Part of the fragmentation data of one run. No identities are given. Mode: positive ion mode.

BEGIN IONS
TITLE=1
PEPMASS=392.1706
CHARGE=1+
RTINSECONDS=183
315.1299 24
329.1383 21
333.1053 37
333.1361 36
343.1272 24
347.1219 43
347.1557 38
357.1413 27
361.1002 39
361.1394 65
375.1177 66
375.1536 100
376.1358 20
392.1707 55
END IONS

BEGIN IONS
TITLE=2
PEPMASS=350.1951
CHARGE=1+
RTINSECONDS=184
277.1179 10
291.0962 7
291.1323 14
301.1176 9
305.1104 11
305.1478 12
306.1329 7
319.0919 11
319.1284 36
333.1063 18
333.1434 53
333.1814 9
334.1267 11
350.1959 100
END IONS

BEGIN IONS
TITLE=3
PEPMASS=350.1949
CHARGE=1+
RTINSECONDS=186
277.1173 7
291.0966 8
291.1333 14
301.1166 6
305.1111 9
305.1486 15
306.1338 8
319.0931 7
319.1287 29
333.1069 15
333.1443 40
333.1828 6
334.1292 11
350.1966 100
END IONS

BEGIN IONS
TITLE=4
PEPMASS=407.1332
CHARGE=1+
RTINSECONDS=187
329.1104 8
333.1111 6
333.1413 7
343.1223 8
345.1444 5
347.1212 15
347.1595 6
361.1365 18
371.1190 6
375.1172 19
375.1546 10
389.1298 28
389.1719 17
407.1375 100
END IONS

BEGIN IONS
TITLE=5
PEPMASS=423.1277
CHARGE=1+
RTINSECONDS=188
345.1437 10
349.1408 10
359.1223 10
363.1161 13
363.1555 13
373.1408 8
377.1338 14
377.1732 9
387.1583 8
391.1068 15
391.1522 25
405.1210 24
405.1688 31
423.1257 100
END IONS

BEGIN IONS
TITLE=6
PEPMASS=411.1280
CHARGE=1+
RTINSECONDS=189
320.1142 31
334.0925 34
334.1299 42
348.1104 41
348.1397 49
352.1381 38
362.1251 45
366.1536 35
376.1396 43
380.0903 32
380.1316 61
394.1123 32
394.1468 100
394.1856 38
END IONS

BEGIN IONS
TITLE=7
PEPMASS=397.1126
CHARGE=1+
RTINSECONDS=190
292.1164 31
302.1016 30
306.0977 27
320.1123 51
334.1289 38
338.1194 36
348.1081 45
352.1393 42
362.1235 42
362.1601 26
366.1194 68
366.1584 28
380.1346 100
380.1747 47
END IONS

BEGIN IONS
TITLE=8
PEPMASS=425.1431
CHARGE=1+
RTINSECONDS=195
333.1059 12
347.1238 27
351.1187 16
361.1375 14
362.1236 14
365.1366 25
375.1201 28
379.1517 30
389.1318 20
393.1305 40
393.1688 20
407.1404 52
407.1895 30
425.1418 100
END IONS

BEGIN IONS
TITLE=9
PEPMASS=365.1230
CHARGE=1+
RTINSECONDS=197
291.1311 25
301.1142 18
305.1125 52
305.1479 31
319.1276 56
319.1634 26
320.1115 18
320.1495 25
321.1415 19
333.1066 63
333.1442 74
347.1220 93
347.1601 100
348.1426 25
END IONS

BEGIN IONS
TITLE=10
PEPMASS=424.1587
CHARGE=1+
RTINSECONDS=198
333.1070 33
347.1240 55
351.1196 39
351.1532 34
361.1385 41
363.1487 25
365.1353 85
375.1162 55
379.1511 53
389.1305 40
393.1276 100
393.1677 29
407.1406 99
407.1896 58
END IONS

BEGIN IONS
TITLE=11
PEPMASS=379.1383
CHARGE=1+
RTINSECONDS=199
301.1159 16
305.1118 17
319.1277 43
329.1125 22
333.1431 49
334.1275 15
335.1599 14
343.1257 16
347.1232 73
347.1610 34
351.1549 18
360.1466 14
361.1385 100
361.1765 50
END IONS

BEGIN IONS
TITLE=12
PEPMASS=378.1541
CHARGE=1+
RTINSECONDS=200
301.1205 8
305.1127 6
319.1285 15
329.1136 8
333.1436 16
334.1292 6
335.1595 6
347.1233 24
347.1605 14
351.1563 7
360.1816 5
361.1390 32
361.1760 18
378.1512 100
END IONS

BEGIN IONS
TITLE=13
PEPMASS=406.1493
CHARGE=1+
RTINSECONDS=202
329.1100 31
333.1441 33
343.1223 29
347.1231 60
347.1592 28
357.1067 23
357.1421 22
361.1375 55
375.1168 70
375.1519 67
389.1296 100
389.1726 79
390.1566 23
406.1492 61
END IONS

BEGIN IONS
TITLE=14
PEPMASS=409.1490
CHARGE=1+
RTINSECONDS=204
331.1284 12
335.1236 12
345.1427 8
347.1618 6
349.1394 16
359.1242 9
363.1562 14
364.1371 6
373.1395 6
377.1350 25
377.1722 10
391.1504 28
391.1937 9
409.1535 100
END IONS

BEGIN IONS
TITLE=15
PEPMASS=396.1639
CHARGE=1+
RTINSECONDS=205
305.1117 25
319.1292 40
320.1135 22
323.1250 31
333.1448 26
337.1411 49
347.1251 43
351.1570 50
352.1376 23
361.1388 28
365.1346 91
379.1516 100
379.1913 31
380.1326 22
END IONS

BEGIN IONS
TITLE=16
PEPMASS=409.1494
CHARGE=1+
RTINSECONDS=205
317.1124 7
331.1281 9
335.1239 10
345.1422 8
349.1404 17
359.1243 10
363.1559 16
364.1368 6
373.1383 8
377.1362 28
377.1728 10
391.1480 31
391.1963 10
409.1541 100
END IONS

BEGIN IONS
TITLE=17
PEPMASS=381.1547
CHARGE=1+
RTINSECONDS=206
307.1293 26
321.1127 31
321.1461 30
331.1247 29
335.1308 24
335.1584 25
336.1419 24
345.1451 21
349.1033 24
349.1403 83
362.1604 24
363.1160 44
363.1562 100
363.1935 18
END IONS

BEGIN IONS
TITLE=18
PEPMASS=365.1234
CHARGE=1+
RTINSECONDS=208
287.0998 19
291.0983 22
291.1329 38
301.1122 19
305.1120 44
305.1486 41
315.1339 20
319.1278 46
319.1647 25
333.1077 67
333.1448 89
347.1261 88
347.1587 100
348.1442 24
END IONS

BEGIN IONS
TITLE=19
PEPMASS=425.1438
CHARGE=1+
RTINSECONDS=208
347.1237 18
351.1197 10
351.1574 25
361.1400 12
364.1401 12
365.1364 20
365.1731 10
375.1162 19
379.1520 17
393.1268 31
393.1703 24
407.1394 34
407.1925 20
425.1443 100
END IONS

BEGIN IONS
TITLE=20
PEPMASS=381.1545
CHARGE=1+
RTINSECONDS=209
304.1189 40
308.1133 26
318.1344 30
322.1293 44
332.1145 37
336.1452 39
336.1804 32
346.1296 36
349.1405 22
350.1194 77
363.1561 24
364.1025 23
364.1409 100
364.1794 48
END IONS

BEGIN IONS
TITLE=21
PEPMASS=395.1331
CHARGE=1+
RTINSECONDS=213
317.1133 9
321.1458 8
331.1242 9
335.1233 19
335.1616 13
345.1092 9
345.1408 9
349.1382 16
349.1763 7
363.1204 24
363.1510 22
377.1312 27
377.1731 25
395.1370 100
END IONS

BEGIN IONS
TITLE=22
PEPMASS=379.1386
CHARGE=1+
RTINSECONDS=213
301.1189 21
305.1139 31
318.1375 25
319.1290 66
333.1449 49
335.1617 20
346.1334 22
347.1248 83
347.1611 43
351.1584 19
360.1458 20
360.1834 21
361.1398 100
361.1779 65
END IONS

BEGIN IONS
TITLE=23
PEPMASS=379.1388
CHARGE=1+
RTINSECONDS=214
301.1175 26
305.1125 22
305.1498 30
319.1281 64
333.1440 56
333.1817 23
334.1268 28
335.1587 20
347.1233 81
347.1606 64
360.1447 25
360.1815 36
361.1385 100
361.1728 99
END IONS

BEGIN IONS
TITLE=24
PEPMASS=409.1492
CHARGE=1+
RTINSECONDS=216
331.1270 10
335.1219 8
345.1411 7
349.1014 5
349.1382 18
359.1222 11
363.1532 12
364.1391 5
373.1386 5
377.1333 25
377.1707 9
391.1477 24
391.1878 9
409.1530 100
END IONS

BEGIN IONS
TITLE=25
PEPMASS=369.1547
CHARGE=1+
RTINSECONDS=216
274.1041 25
278.1010 37
292.1181 56
296.1098 24
306.1353 39
310.1290 54
320.1137 58
324.1449 41
334.1292 46
335.1129 23
338.1247 82
352.1027 36
352.1400 100
352.1765 47
END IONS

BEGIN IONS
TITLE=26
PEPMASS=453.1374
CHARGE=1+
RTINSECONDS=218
347.1255 30
375.1581 34
379.1510 42
392.1369 31
393.1319 39
393.1752 48
403.1502 38
407.1447 31
407.1861 30
421.1242 32
421.1632 67
434.1834 29
435.1377 38
435.1801 100
END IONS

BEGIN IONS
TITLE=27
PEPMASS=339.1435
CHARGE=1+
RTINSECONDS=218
166.0856 34
213.1942 20
262.1062 28
266.1005 39
276.1232 29
280.1160 38
290.1022 27
294.1333 40
304.1183 19
308.1120 65
322.1283 100
322.1648 43
322.2015 28
322.2474 64
END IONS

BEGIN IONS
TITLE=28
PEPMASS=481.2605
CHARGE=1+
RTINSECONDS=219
389.1314 3
403.1541 2
407.1431 2
417.1748 2
421.1629 2
431.1430 2
449.1570 4
463.1257 2
463.1711 4
481.2633 100
END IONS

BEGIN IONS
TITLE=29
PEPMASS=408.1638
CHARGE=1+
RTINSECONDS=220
317.1089 21
331.1254 37
335.1237 32
345.1405 21
346.1296 15
349.1394 57
359.1185 26
363.1570 42
364.1366 23
373.1371 20
377.1345 100
377.1716 31
391.1490 79
391.1916 36
END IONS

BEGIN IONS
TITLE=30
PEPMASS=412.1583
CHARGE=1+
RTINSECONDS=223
307.1295 35
321.1106 46
321.1473 45
335.1283 72
336.1115 36
339.1233 36
349.1427 51
353.1410 67
363.1178 90
367.1560 80
368.1358 43
381.1326 100
395.1499 96
395.1848 51
END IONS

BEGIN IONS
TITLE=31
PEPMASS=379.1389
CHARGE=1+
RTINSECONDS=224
305.1130 28
305.1498 29
319.1290 62
319.1657 32
333.1434 63
346.1285 36
346.1655 29
347.1234 98
347.1608 73
351.1576 30
360.1462 31
360.1796 26
361.1422 100
361.1725 91
END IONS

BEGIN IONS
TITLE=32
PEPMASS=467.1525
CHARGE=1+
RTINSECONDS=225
375.1584 5
389.1335 5
393.1330 5
403.1483 4
405.1567 4
407.1441 8
417.1297 4
421.1570 7
435.1404 6
435.1799 6
448.1638 7
449.1464 11
449.1960 6
467.1531 100
END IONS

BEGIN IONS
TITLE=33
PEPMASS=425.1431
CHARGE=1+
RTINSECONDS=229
347.1239 9
351.1580 10
361.1405 6
365.1381 10
375.1583 8
379.1481 7
379.1930 7
392.1359 6
393.1261 17
393.1747 15
406.1517 7
407.1347 11
407.1874 11
425.1386 100
END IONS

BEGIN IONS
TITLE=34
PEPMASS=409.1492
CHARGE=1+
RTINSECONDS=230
331.1284 7
335.1229 5
345.1421 4
349.1381 12
359.1216 4
363.1564 9
365.1205 5
365.2581 4
373.1346 4
377.1323 15
377.1712 8
391.1477 19
391.1885 10
409.1543 100
END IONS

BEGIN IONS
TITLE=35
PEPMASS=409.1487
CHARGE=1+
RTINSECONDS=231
331.1322 48
335.1270 39
349.1417 68
363.1581 38
377.1363 100
377.1745 57
391.1560 71
391.1886 65
END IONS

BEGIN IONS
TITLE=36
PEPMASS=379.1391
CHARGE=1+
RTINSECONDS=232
273.1137 20
301.1159 28
305.1144 27
305.1504 34
319.1304 82
319.1682 34
333.1451 55
347.1278 88
347.1622 79
351.1588 32
360.1499 20
360.1838 24
361.1431 88
361.1745 100
END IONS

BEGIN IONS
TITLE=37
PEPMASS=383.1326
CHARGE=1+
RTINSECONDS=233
309.1106 19
309.1392 20
322.1281 16
323.1255 33
337.1417 28
347.1234 15
350.1228 22
351.1263 30
351.1570 34
364.1327 24
365.1399 33
365.1751 29
366.1578 17
383.1313 100
END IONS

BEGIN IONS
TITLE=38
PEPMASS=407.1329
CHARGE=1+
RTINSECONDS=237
329.1483 4
333.1428 4
345.1331 3
347.1217 6
347.1592 8
361.1361 4
361.1751 4
371.1549 4
375.1159 8
375.1556 12
389.1278 8
389.1750 9
389.2116 5
407.1312 100
END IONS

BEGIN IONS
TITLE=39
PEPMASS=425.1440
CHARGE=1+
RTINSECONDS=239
124.0736 22
159.8978 22
281.1488 32
347.1240 36
351.1572 31
364.1400 43
365.1386 73
365.1726 38
379.1546 45
392.1317 56
393.1277 44
393.1685 100
407.1311 81
407.1841 92
END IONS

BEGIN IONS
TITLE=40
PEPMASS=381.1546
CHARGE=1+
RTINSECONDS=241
303.1363 24
307.1315 31
320.1475 18
321.1432 53
331.1262 24
335.1630 35
336.1431 24
348.1437 20
349.0973 20
349.1394 100
349.1764 31
362.1220 18
363.1530 89
363.1927 23
END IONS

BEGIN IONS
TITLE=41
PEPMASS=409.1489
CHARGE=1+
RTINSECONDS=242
331.1298 7
335.1232 7
335.1598 5
347.1519 4
349.1390 14
359.1232 5
363.1579 7
365.1217 4
377.1357 17
377.1735 11
381.1704 4
391.1482 14
391.1878 11
409.1512 100
END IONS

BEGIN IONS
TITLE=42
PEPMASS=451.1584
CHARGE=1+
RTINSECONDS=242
359.1206 3
359.1611 3
373.1374 4
377.1347 3
391.1460 4
401.1768 3
407.1289 4
418.1542 3
419.1436 7
419.1816 4
433.1110 3
433.1521 6
433.1958 7
451.1635 100
END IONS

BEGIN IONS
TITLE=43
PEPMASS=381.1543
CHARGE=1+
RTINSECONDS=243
303.1288 25
304.1178 18
307.1296 32
318.1326 17
321.1436 44
331.1299 25
335.1597 39
336.1439 24
348.1481 17
349.1402 100
349.1775 25
363.1097 17
363.1542 70
363.1941 30
END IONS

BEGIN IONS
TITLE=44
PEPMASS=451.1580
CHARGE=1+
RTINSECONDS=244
225.0711 2
373.1409 4
374.1261 3
377.1381 4
391.1496 6
391.1903 2
401.1376 3
407.1324 4
419.1380 9
419.1852 5
423.1278 3
433.1540 8
433.2018 6
451.1643 100
END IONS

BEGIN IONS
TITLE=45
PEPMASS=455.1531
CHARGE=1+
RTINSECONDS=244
182.0802 31
363.1210 37
364.1418 41
377.1367 48
381.1689 36
391.1524 32
394.1520 32
395.1484 45
405.1293 39
409.1583 58
423.1365 57
423.1761 45
436.3353 100
437.1972 65
END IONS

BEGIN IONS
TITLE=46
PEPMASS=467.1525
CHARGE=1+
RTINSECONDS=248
102.0116 4
278.1394 4
388.1386 4
392.1369 4
405.1552 5
406.1479 6
430.2265 4
434.1495 5
435.1321 5
448.1623 4
448.2354 4
449.1495 6
449.1916 7
467.1490 100
END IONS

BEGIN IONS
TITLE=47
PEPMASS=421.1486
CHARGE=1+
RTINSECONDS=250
65.9250 2
113.9822 2
141.9884 2
285.0770 2
347.1220 2
359.1473 2
360.1398 2
361.1365 4
375.1540 3
389.1334 5
389.1717 4
403.1454 5
403.1857 4
421.1518 100
END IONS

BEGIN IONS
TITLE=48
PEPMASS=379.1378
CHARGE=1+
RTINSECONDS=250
305.1164 5
305.1448 5
319.1277 12
333.1435 7
347.1263 14
347.1559 12
361.1378 13
361.1788 10
379.1395 100
END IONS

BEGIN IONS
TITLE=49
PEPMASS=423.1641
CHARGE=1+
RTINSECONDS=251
155.8352 4
321.1434 4
344.1487 4
345.1439 5
349.1387 6
361.1246 4
363.1526 5
373.1364 4
379.1365 5
391.1490 10
391.1884 3
405.1167 6
405.1615 8
423.1658 100
END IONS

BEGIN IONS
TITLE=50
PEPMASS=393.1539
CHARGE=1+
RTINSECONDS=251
287.1251 24
297.1098 24
301.1131 25
315.1273 27
319.1294 33
329.1393 30
333.1438 67
343.1253 25
347.1575 47
348.1443 25
361.1413 100
361.1779 38
375.1540 87
375.1945 35
END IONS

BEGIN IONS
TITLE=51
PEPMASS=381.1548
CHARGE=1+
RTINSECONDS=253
303.1313 20
307.1302 47
317.1411 24
321.1450 61
331.1286 23
335.1649 30
336.1458 20
348.1444 26
348.1815 26
349.1401 100
349.1800 41
362.1612 22
363.1560 69
363.2008 29
END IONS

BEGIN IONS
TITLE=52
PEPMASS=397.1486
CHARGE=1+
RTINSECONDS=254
273.1123 16
276.1215 12
304.1160 14
319.1187 15
322.1272 20
323.1257 15
337.1396 25
347.1224 17
348.1074 18
351.1595 15
365.1335 100
379.1509 24
379.1967 16
397.1440 69
END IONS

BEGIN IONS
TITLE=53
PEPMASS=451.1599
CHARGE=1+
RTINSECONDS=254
373.1404 4
377.1363 4
387.1589 3
389.1584 3
391.1490 3
401.1746 3
405.1614 4
407.1306 5
407.1736 3
419.1376 6
419.1897 6
433.1541 5
433.1980 5
451.1632 100
END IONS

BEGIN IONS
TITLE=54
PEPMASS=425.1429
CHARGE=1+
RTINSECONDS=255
319.1248 50
347.1239 48
351.1244 49
361.1405 66
363.1417 53
365.1328 64
375.1562 52
379.1494 90
392.1364 59
393.1281 59
393.1676 99
406.2198 64
407.1396 66
407.1882 100
END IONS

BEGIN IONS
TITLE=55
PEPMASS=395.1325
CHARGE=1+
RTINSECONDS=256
271.0950 7
289.1080 9
317.0983 8
321.1435 10
331.1216 8
335.1263 11
335.1588 11
345.1441 7
349.1322 10
363.1175 14
363.1562 22
377.1213 10
377.1732 17
395.1266 100
END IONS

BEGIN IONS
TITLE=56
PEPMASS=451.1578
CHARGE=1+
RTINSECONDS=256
65.0385 2
134.9083 2
235.2258 2
349.1404 3
359.1249 3
377.1696 3
389.1575 4
391.1489 4
407.1711 5
419.1448 5
419.1816 4
432.1940 2
433.1570 6
451.1620 100
END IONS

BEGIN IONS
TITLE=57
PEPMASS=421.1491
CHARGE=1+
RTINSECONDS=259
361.1350 6
389.1338 6
403.1415 6
403.1932 5
421.1504 100
END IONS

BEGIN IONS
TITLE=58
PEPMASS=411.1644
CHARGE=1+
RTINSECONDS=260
315.1226 26
319.1283 31
333.1453 51
337.1431 52
347.1175 36
351.1134 33
351.1616 60
361.1436 42
365.1334 33
365.1720 50
367.1342 28
379.1069 36
379.1503 100
393.1706 73
END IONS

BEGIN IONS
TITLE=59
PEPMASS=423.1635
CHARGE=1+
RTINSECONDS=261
349.1422 47
363.1171 45
363.1576 78
377.1692 44
379.1356 54
391.1514 100
391.1902 48
405.1190 45
405.1635 94
END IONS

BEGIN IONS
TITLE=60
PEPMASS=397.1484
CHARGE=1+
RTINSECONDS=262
255.0992 13
259.0935 13
273.1099 16
301.1049 13
308.1471 23
319.1237 18
323.1240 16
337.1399 31
351.1545 22
352.1366 13
365.1370 34
379.1494 23
379.1868 58
397.1444 100
END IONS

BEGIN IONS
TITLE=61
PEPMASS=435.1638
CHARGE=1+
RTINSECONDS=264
60.0556 30
343.1251 34
347.1204 22
357.1449 39
361.1422 39
368.1561 31
373.1287 26
375.1544 62
389.1683 42
391.1380 40
403.1460 100
403.1894 49
411.9501 22
417.1585 74
END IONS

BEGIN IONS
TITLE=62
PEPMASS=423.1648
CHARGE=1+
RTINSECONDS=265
345.1434 57
363.1561 79
373.1398 57
379.1357 71
391.1488 100
405.1634 85
END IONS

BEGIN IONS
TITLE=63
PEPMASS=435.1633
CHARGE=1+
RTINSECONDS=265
290.1419 28
357.1397 37
361.1409 46
373.1208 34
375.1129 28
375.1529 58
389.1714 42
391.1367 61
391.1758 39
403.1035 27
403.1461 100
407.1823 31
417.1171 43
417.1585 88
END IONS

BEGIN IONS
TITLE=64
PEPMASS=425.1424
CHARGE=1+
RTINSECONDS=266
333.1452 5
351.1559 6
363.1436 5
365.1376 9
365.1724 5
381.1497 6
393.1228 6
393.1686 9
407.1367 9
407.1893 9
425.1361 100
END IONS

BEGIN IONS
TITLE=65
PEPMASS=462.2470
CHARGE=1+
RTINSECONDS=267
55.0053 1
55.0077 1
58.0340 1
88.0301 1
89.1223 1
112.9795 1
194.9962 1
259.2609 1
265.7177 1
405.1591 1
443.1387 2
462.2481 100
END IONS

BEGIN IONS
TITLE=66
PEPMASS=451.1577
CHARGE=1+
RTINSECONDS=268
389.1580 4
391.1472 4
407.1698 3
419.1394 5
433.1464 6
433.1970 4
451.1610 100
END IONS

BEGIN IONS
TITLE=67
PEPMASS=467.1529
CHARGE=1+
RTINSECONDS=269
106.9292 2
133.0032 2
185.0278 2
215.1073 2
227.0133 2
245.9043 2
254.1400 3
322.8019 2
406.1498 4
435.1753 3
448.1539 2
449.1446 6
449.1941 2
467.1472 100
END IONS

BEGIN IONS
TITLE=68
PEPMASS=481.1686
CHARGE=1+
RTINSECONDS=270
389.1317 6
403.1465 5
407.1445 4
417.1693 4
419.1709 4
421.1618 5
431.1387 7
435.1768 5
437.1424 5
445.1552 4
449.1495 11
463.1619 11
463.2099 6
481.1733 100
END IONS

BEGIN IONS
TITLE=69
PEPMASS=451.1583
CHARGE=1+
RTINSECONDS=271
347.1169 2
359.1237 2
387.1130 2
389.1585 3
391.1492 3
406.1497 2
407.1299 2
407.1696 3
419.1355 5
419.1832 3
429.0087 1
433.1479 7
433.1967 3
451.1607 100
END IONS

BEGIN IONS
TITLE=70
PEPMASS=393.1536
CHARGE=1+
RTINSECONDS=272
227.1056 7
269.1146 6
273.1101 7
287.1259 10
315.1235 12
319.1243 8
329.1382 10
333.0969 6
333.1380 14
347.1524 11
361.1363 20
361.1759 6
375.1483 19
393.1553 100
END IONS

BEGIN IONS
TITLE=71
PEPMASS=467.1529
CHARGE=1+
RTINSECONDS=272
71.9963 2
90.9191 2
132.1096 2
239.2389 2
254.1382 2
292.1549 2
305.2402 3
353.0887 2
423.1642 3
439.1100 2
448.1675 3
449.1431 5
449.1917 3
467.1466 100
END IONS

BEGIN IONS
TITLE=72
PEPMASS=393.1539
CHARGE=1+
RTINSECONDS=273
269.1158 7
273.1090 7
287.1271 8
301.1075 7
315.1238 11
319.1243 7
329.1386 10
333.0994 7
333.1387 17
343.1219 8
347.1531 10
361.1371 19
375.1488 16
393.1552 100
END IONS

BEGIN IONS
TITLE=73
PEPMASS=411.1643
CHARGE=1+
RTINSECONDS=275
203.1049 33
287.1264 36
319.1237 35
323.1243 35
333.1414 64
337.1396 63
351.1139 50
351.1551 81
361.1376 43
365.1782 64
366.1548 35
379.1038 34
379.1548 96
393.1692 100
END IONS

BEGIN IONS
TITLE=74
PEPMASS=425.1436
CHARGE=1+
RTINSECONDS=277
65.8994 40
150.8055 32
193.8683 32
242.7519 30
305.1537 50
316.1234 40
363.1437 44
365.1401 59
381.1541 88
393.1269 36
393.1703 100
407.1376 87
407.1825 84
407.2272 36
END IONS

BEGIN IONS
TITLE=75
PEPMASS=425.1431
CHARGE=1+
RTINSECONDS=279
326.2328 100
327.2361 97
333.1431 71
347.1256 52
351.1196 61
351.1593 63
363.1433 66
364.1395 59
365.1356 91
375.1583 68
378.1573 52
393.1247 70
393.1650 97
407.1399 91
END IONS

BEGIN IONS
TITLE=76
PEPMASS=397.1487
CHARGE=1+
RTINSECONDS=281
231.1013 12
245.1165 12
259.0951 17
273.1141 16
291.1273 11
301.1057 11
319.1221 18
323.1264 12
337.1415 20
351.1623 17
361.1256 11
365.1378 22
379.1443 18
397.1532 100
END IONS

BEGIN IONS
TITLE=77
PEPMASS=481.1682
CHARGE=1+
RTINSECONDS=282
380.1349 5
389.1314 4
403.1474 5
419.1683 5
421.1523 4
431.1432 5
435.1767 5
437.1849 4
449.1464 8
449.1949 4
463.1548 14
481.1709 100
END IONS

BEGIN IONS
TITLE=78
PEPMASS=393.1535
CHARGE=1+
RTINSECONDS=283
255.1015 8
269.1173 8
287.1291 11
301.1104 8
315.1251 12
329.1399 10
333.1403 14
343.1216 7
347.1561 10
357.1358 7
361.1386 15
361.1766 7
375.1458 17
393.1557 100
END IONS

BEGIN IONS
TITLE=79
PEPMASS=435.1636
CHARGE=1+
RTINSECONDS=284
329.1383 3
357.1364 3
361.1357 3
373.1607 4
375.1552 6
385.1364 3
389.1718 3
391.1367 4
403.1470 10
403.1880 3
417.1165 3
417.1564 8
417.1991 2
435.1697 100
END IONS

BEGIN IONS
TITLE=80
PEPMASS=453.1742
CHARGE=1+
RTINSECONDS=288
215.1052 42
361.1374 64
375.1528 66
379.1483 56
393.1223 44
393.1674 63
403.1522 50
407.1815 44
409.1468 71
409.1890 47
420.1678 49
421.1592 86
435.1252 74
435.1746 100
END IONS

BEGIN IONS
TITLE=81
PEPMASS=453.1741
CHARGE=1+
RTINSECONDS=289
361.1398 51
393.1628 70
403.1502 64
409.1489 61
421.1117 59
421.1591 90
435.1266 62
435.1722 100
END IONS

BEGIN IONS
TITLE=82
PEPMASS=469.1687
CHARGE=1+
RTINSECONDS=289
53.9364 2
54.9430 2
62.9111 2
91.0910 3
112.9456 2
145.8638 2
156.1016 2
333.2720 2
374.8308 2
377.1777 3
419.1304 4
451.1709 2
469.1701 100
END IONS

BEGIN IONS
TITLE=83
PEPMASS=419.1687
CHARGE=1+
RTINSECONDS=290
295.1329 40
313.1071 43
327.1253 42
341.1414 61
345.1393 50
355.1546 39
359.1138 59
359.1571 59
373.1270 46
373.1668 50
387.1118 52
387.1542 100
401.1247 40
401.1662 91
END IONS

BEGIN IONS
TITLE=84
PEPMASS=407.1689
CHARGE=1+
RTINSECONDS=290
287.1248 45
311.1272 45
315.1259 47
329.1382 44
333.1407 46
347.1148 51
347.1599 73
361.1250 44
361.1679 58
363.1425 50
375.1089 57
375.1534 100
389.1138 45
389.1630 88
END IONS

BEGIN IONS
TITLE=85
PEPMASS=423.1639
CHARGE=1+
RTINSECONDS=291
299.1277 4
303.1228 3
345.1364 4
349.1422 5
361.1275 3
363.1579 6
377.1667 4
378.1910 4
379.1360 3
391.1018 4
391.1500 9
405.1156 4
405.1588 8
423.1690 100
END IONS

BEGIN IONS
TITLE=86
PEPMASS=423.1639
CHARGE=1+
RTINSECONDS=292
363.1518 7
377.1665 4
379.1368 7
391.1480 9
405.1560 10
423.1690 100
END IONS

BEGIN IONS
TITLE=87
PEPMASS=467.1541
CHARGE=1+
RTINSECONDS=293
100.9764 32
135.8302 37
140.0012 32
247.0720 35
326.1390 34
375.4193 36
385.2781 31
405.1520 100
406.1540 36
423.1644 33
435.1720 61
448.1612 31
449.1460 99
449.1952 37
END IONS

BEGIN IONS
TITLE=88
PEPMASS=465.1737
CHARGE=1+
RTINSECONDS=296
405.1623 63
421.1476 81
447.1672 100
END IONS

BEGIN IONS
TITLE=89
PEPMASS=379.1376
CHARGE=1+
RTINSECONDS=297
255.1003 6
259.0948 6
273.1099 9
287.1276 7
301.1063 9
301.1375 7
315.1230 6
319.1203 10
333.1345 10
347.1263 10
347.1585 12
361.1235 9
361.1671 10
379.1342 100
END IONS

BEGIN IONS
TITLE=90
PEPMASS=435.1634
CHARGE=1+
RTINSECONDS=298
315.1236 3
329.1392 3
339.1236 3
357.1346 4
361.1360 3
373.1625 2
375.1471 5
389.1619 3
391.1375 3
391.1758 4
403.1435 5
417.1564 6
417.1995 3
435.1668 100
END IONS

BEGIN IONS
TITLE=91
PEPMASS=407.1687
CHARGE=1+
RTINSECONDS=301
269.1159 8
287.1240 8
301.1451 8
311.1289 8
315.1253 7
329.1414 11
347.1156 8
347.1532 12
357.1396 8
361.1624 9
375.1543 16
389.1148 7
389.1613 16
407.1737 100
END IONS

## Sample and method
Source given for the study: environmental samples
Acquired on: Q Exactive
Study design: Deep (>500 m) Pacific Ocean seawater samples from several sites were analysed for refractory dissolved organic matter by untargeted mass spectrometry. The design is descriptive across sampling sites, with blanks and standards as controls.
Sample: material: deep seawater dissolved organic matter; setting: Eastern Tropical North Pacific, deep water (>500 m)
Title: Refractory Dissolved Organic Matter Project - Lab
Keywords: dissolved organic matter
